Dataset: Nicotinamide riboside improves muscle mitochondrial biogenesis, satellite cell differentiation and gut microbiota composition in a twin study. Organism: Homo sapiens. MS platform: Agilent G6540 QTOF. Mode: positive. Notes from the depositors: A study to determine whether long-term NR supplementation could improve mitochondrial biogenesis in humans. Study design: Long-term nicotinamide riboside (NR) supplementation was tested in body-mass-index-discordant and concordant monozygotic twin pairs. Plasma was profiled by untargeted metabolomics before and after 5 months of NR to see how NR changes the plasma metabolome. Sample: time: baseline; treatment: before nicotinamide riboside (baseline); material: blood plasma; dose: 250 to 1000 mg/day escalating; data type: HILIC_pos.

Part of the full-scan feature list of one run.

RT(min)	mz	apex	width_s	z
2.83	627.534	7.3e3	6	1
2.83	909.546	3.8e3	6	1
2.83	130.159	3.1e3	110	1
2.88	118.086	5.0e3	106	-
2.94	599.503	2.7e3	6	-
2.99	526.431	3.5e3	113	-
3.00	121.051	9.1e3	104	-
3.08	150.113	3.4e3	4	-
3.13	84.911	5.9e3	4	-
3.13	86.908	2.4e3	4	-
3.16	922.010	7.4e3	32	1
3.16	132.102	2.4e3	9	-
3.22	204.124	1.3e6	5	1
3.22	145.050	4.0e3	5	1
3.22	85.028	3.3e3	6	-
3.23	144.102	3.3e3	5	1
3.23	454.223	2.8e3	2	1
3.28	242.079	5.5e3	4	-
3.29	542.730	5.9e3	7	-
3.29	544.729	3.2e3	8	-
3.29	962.536	2.7e3	7	1
3.29	712.651	2.4e3	7	-
3.29	796.613	2.2e3	7	1
3.30	964.534	3.3e3	7	-
3.30	626.692	3.0e3	7	-
3.30	794.614	2.8e3	7	-
3.30	1048.495	2.7e3	7	1
3.31	878.575	2.8e3	7	1
3.31	1216.418	2.8e3	6	1
3.32	79.990	4.0e4	9	-
3.32	710.652	3.2e3	7	1
3.32	1132.456	2.4e3	7	1
3.33	458.769	4.8e3	7	1
3.34	122.925	4.8e4	5	1
3.34	290.848	1.8e4	7	1
3.34	206.886	1.5e4	5	1
3.34	1046.497	2.5e3	7	-
3.34	374.809	2.5e3	7	-
3.36	415.282	2.6e3	8	1
3.39	81.988	4.5e3	9	-
